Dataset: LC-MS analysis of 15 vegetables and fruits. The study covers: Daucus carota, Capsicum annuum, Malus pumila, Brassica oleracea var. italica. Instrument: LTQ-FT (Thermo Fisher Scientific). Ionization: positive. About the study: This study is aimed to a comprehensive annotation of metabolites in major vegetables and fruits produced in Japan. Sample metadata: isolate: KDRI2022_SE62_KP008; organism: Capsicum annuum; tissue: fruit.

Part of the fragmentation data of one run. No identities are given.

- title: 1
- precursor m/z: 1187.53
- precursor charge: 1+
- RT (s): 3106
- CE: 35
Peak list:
  510.38 : 0.123
  717.70 : 0.099
  864.30 : 0.157
  879.42 : 0.175
  1028.41 : 0.423
  1128.70 : 0.341
  1145.96 : 0.207
  1171.01 : 1.000

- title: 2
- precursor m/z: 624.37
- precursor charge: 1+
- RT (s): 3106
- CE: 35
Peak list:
  288.14 : 0.040
  304.18 : 0.085
  306.13 : 1.000
  307.15 : 0.242
  606.38 : 0.063
  607.32 : 0.049

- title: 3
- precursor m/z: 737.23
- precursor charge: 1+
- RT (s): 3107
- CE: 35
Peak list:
  283.38 : 0.099
  349.24 : 0.076
  351.65 : 0.146
  393.19 : 0.084
  428.84 : 0.537
  430.45 : 0.207
  545.43 : 0.245
  557.44 : 0.099
  574.58 : 0.405
  575.47 : 1.000
  591.33 : 0.201
  645.56 : 0.137
  693.69 : 0.168
  719.25 : 0.559

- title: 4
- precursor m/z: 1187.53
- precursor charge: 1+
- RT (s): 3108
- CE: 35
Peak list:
  506.54 : 0.257
  701.07 : 0.234
  869.35 : 0.070
  906.22 : 0.081
  951.77 : 1.000
  1170.69 : 0.111
  1171.55 : 0.058

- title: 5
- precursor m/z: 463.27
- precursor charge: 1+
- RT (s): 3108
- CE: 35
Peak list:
  133.09 : 0.023
  144.94 : 0.039
  146.92 : 0.025
  157.04 : 0.031
  158.99 : 0.043
  161.07 : 0.053
  171.12 : 0.022
  173.09 : 0.033
  185.11 : 0.028
  187.06 : 0.030
  189.06 : 0.081
  191.00 : 0.030
  199.10 : 0.064
  201.12 : 0.026
  203.16 : 0.024
  205.07 : 0.025
  209.12 : 0.039
  213.12 : 0.053
  223.18 : 0.030
  225.21 : 0.039
  227.15 : 0.130
  245.27 : 0.038
  253.18 : 0.049
  255.14 : 0.635
  257.19 : 0.023
  265.14 : 0.130
  273.26 : 0.075
  281.20 : 0.067
  283.11 : 0.661
  301.18 : 0.650
  319.04 : 0.036
  391.32 : 0.045
  409.23 : 0.085
  417.29 : 0.036
  427.26 : 0.181
  445.20 : 1.000

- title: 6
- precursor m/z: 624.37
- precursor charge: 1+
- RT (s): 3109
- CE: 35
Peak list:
  288.10 : 0.040
  304.17 : 0.074
  306.12 : 1.000
  307.15 : 0.292
  606.36 : 0.065
  607.35 : 0.057

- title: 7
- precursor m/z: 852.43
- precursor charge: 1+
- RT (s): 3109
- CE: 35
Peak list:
  259.04 : 0.028
  287.12 : 0.023
  314.27 : 0.042
  322.24 : 0.042
  329.10 : 0.036
  340.23 : 0.128
  356.20 : 0.029
  385.19 : 0.026
  411.26 : 0.095
  433.99 : 0.039
  453.27 : 0.044
  455.22 : 0.022
  496.27 : 0.027
  503.17 : 0.021
  524.34 : 0.278
  574.25 : 0.026
  615.19 : 0.032
  643.39 : 0.046
  671.38 : 0.326
  684.24 : 0.388
  781.37 : 1.000
  824.38 : 0.080
  834.37 : 0.312

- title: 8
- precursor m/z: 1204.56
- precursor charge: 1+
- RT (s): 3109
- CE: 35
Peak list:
  467.49 : 0.111
  542.00 : 0.033
  575.49 : 0.151
  601.25 : 0.132
  653.08 : 0.245
  667.69 : 0.328
  732.57 : 0.087
  735.67 : 0.178
  753.46 : 0.475
  774.72 : 0.154
  794.33 : 0.068
  862.34 : 0.202
  915.52 : 0.345
  1005.44 : 0.106
  1023.51 : 0.082
  1024.26 : 0.053
  1041.53 : 1.000
  1042.30 : 0.108
  1136.27 : 0.082
  1159.27 : 0.168
  1160.66 : 0.341
  1185.90 : 0.271
  1186.51 : 0.166

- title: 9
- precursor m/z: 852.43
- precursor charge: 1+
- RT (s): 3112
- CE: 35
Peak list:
  259.13 : 0.041
  287.07 : 0.022
  314.13 : 0.041
  322.13 : 0.048
  329.22 : 0.025
  340.22 : 0.117
  356.27 : 0.062
  385.29 : 0.040
  411.17 : 0.074
  434.07 : 0.035
  453.34 : 0.033
  455.22 : 0.023
  496.30 : 0.048
  524.35 : 0.189
  615.01 : 0.031
  643.38 : 0.052
  671.36 : 0.306
  684.26 : 0.335
  781.37 : 1.000
  824.47 : 0.083
  834.46 : 0.350

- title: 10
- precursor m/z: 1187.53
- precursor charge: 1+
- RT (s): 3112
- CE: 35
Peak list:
  991.64 : 1.000

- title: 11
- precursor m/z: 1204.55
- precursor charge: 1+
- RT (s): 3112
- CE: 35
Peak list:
  334.63 : 0.793
  782.48 : 0.891
  896.44 : 0.186
  968.14 : 0.283
  1041.97 : 1.000
  1159.69 : 0.857
  1195.26 : 0.484

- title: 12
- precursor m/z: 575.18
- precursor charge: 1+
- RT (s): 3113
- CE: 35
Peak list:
  223.28 : 0.344
  239.05 : 0.198
  249.29 : 0.221
  255.11 : 0.289
  267.31 : 0.116
  271.36 : 0.148
  283.27 : 0.335
  293.25 : 0.216
  297.19 : 0.233
  306.31 : 0.167
  307.14 : 0.128
  311.43 : 0.137
  328.40 : 0.140
  330.17 : 0.162
  332.10 : 0.141
  333.08 : 0.172
  337.43 : 0.124
  345.19 : 0.124
  350.54 : 0.139
  367.48 : 0.132
  378.30 : 0.221
  393.30 : 0.173
  404.33 : 0.322
  411.32 : 0.316
  412.21 : 0.108
  414.07 : 0.217
  425.44 : 0.148
  429.31 : 0.835
  447.41 : 0.186
  487.76 : 0.407
  494.39 : 0.217
  503.03 : 0.180
  521.21 : 0.268
  539.26 : 0.158
  557.17 : 1.000
  557.97 : 0.524

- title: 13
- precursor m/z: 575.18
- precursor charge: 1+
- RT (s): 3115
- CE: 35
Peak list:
  167.04 : 0.205
  211.17 : 0.178
  241.12 : 0.187
  249.01 : 0.195
  266.87 : 0.421
  285.09 : 0.256
  293.43 : 0.186
  299.38 : 0.261
  306.10 : 0.166
  311.31 : 0.469
  313.31 : 0.161
  315.06 : 0.375
  339.24 : 0.285
  341.19 : 0.466
  343.43 : 0.200
  358.95 : 0.665
  376.79 : 0.656
  393.28 : 0.804
  395.13 : 0.794
  411.36 : 0.442
  425.30 : 0.165
  427.30 : 0.340
  429.37 : 1.000
  434.26 : 0.218
  454.07 : 0.286
  455.82 : 0.403
  500.40 : 0.188
  514.80 : 0.152
  518.40 : 0.208
  521.20 : 0.192
  529.82 : 0.187
  531.36 : 0.292
  538.56 : 0.896
  539.37 : 0.165
  556.64 : 0.842
  557.53 : 0.863

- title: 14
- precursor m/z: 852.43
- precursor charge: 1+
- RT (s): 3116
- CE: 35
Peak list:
  258.98 : 0.027
  314.12 : 0.046
  322.20 : 0.039
  329.26 : 0.029
  340.20 : 0.144
  356.20 : 0.035
  385.25 : 0.049
  411.24 : 0.080
  434.11 : 0.053
  453.23 : 0.033
  496.31 : 0.025
  503.27 : 0.029
  524.26 : 0.261
  574.21 : 0.023
  615.05 : 0.042
  643.37 : 0.038
  671.39 : 0.300
  684.23 : 0.341
  781.36 : 1.000
  824.40 : 0.063
  834.48 : 0.309

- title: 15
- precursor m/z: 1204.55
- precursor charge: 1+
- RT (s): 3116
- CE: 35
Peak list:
  500.37 : 1.000

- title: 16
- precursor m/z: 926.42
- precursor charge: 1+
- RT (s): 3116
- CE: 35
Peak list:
  867.25 : 1.000

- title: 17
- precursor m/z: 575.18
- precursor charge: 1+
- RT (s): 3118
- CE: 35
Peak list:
  172.96 : 0.092
  195.12 : 0.089
  213.22 : 0.233
  225.13 : 0.087
  227.13 : 0.210
  237.40 : 0.171
  249.17 : 0.104
  255.07 : 0.100
  257.17 : 0.210
  267.11 : 0.270
  283.37 : 0.099
  306.22 : 0.107
  315.32 : 0.122
  337.39 : 0.088
  339.01 : 0.109
  341.12 : 0.124
  347.36 : 0.122
  359.20 : 0.185
  361.29 : 0.104
  367.16 : 0.159
  376.56 : 0.097
  393.16 : 0.163
  394.59 : 0.318
  409.25 : 0.099
  411.25 : 0.189
  412.61 : 0.380
  429.18 : 0.300
  441.32 : 0.100
  495.50 : 0.132
  503.14 : 0.091
  521.31 : 0.250
  529.24 : 0.164
  538.31 : 0.108
  539.12 : 0.157
  556.38 : 1.000
  557.42 : 0.366

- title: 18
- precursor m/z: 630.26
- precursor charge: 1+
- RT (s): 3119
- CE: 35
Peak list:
  252.15 : 0.032
  270.12 : 0.087
  306.20 : 0.060
  408.26 : 0.020
  414.25 : 0.298
  432.22 : 0.134
  450.35 : 0.380
  468.26 : 0.848
  594.32 : 0.558
  612.29 : 1.000

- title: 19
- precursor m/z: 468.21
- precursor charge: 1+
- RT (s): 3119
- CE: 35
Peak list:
  144.06 : 0.081
  270.10 : 0.059
  288.10 : 0.082
  306.20 : 0.385
  414.27 : 0.090
  432.19 : 0.240
  450.28 : 1.000

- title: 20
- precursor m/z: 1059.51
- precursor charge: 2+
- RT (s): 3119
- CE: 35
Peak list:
  420.35 : 0.703
  1059.44 : 1.000

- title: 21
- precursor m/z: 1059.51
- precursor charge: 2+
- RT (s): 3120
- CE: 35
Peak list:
  557.24 : 1.000
  631.06 : 0.304
  1000.86 : 0.224
  1013.61 : 0.149
  1041.64 : 0.186

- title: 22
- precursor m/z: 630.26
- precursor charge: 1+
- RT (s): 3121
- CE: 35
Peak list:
  252.13 : 0.030
  270.16 : 0.072
  306.22 : 0.058
  414.25 : 0.255
  432.30 : 0.148
  450.21 : 0.360
  468.25 : 0.851
  594.27 : 0.611
  612.30 : 1.000

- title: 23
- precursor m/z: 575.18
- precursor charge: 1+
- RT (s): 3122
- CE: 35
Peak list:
  201.08 : 0.224
  209.06 : 0.136
  227.23 : 0.227
  229.06 : 0.128
  236.94 : 0.173
  255.11 : 0.152
  263.42 : 0.107
  265.18 : 0.102
  283.24 : 0.352
  301.46 : 0.167
  305.26 : 0.175
  306.17 : 0.160
  309.21 : 0.134
  341.25 : 0.164
  375.31 : 0.271
  377.24 : 0.299
  392.63 : 0.233
  393.62 : 0.168
  394.46 : 0.169
  395.25 : 0.095
  405.07 : 0.180
  410.94 : 0.267
  412.74 : 0.198
  427.34 : 0.269
  428.37 : 0.239
  429.28 : 0.353
  439.46 : 0.096
  460.24 : 0.109
  463.36 : 0.107
  504.21 : 0.167
  520.63 : 0.505
  538.77 : 0.116
  539.41 : 0.361
  556.51 : 0.289
  557.43 : 1.000
  565.40 : 0.102

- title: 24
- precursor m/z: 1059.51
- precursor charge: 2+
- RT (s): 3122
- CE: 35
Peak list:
  304.20 : 0.197
  450.37 : 0.456
  631.36 : 0.196
  632.30 : 0.369
  634.37 : 0.335
  843.29 : 0.243
  898.58 : 0.626
  914.45 : 0.181
  970.17 : 1.000
  1015.21 : 0.795
  1041.61 : 0.521
  1222.79 : 0.166

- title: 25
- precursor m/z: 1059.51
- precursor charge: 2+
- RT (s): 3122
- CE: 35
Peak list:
  450.61 : 0.546
  483.06 : 0.793
  487.42 : 0.493
  763.30 : 0.414
  780.58 : 0.449
  897.10 : 1.000
  1015.39 : 0.440

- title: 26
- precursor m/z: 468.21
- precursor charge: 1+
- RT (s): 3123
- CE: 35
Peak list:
  144.03 : 0.073
  252.10 : 0.021
  270.17 : 0.079
  288.20 : 0.074
  306.15 : 0.382
  414.20 : 0.122
  432.20 : 0.346
  450.32 : 1.000

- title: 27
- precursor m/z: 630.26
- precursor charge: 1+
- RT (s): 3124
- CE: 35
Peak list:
  252.16 : 0.031
  270.13 : 0.076
  306.22 : 0.060
  408.44 : 0.021
  414.30 : 0.301
  432.23 : 0.150
  450.23 : 0.396
  468.22 : 0.930
  594.29 : 0.613
  612.33 : 1.000

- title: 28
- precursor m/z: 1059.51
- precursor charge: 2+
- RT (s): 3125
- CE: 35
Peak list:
  468.10 : 0.320
  471.32 : 0.132
  609.53 : 0.525
  613.21 : 1.000
  857.35 : 0.547
  897.53 : 0.421
  992.25 : 0.525
  1005.21 : 0.302
  1015.64 : 0.642
  1041.58 : 0.286
  1042.61 : 0.457

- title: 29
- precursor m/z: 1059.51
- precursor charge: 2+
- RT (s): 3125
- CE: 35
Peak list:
  411.28 : 0.420
  649.34 : 0.416
  946.44 : 0.135
  1015.20 : 1.000
  1031.52 : 0.469
  1059.48 : 0.252

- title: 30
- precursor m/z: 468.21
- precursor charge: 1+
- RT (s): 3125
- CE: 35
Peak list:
  143.94 : 0.062
  252.05 : 0.025
  270.14 : 0.074
  288.12 : 0.062
  306.19 : 0.421
  414.22 : 0.073
  432.27 : 0.328
  450.22 : 1.000
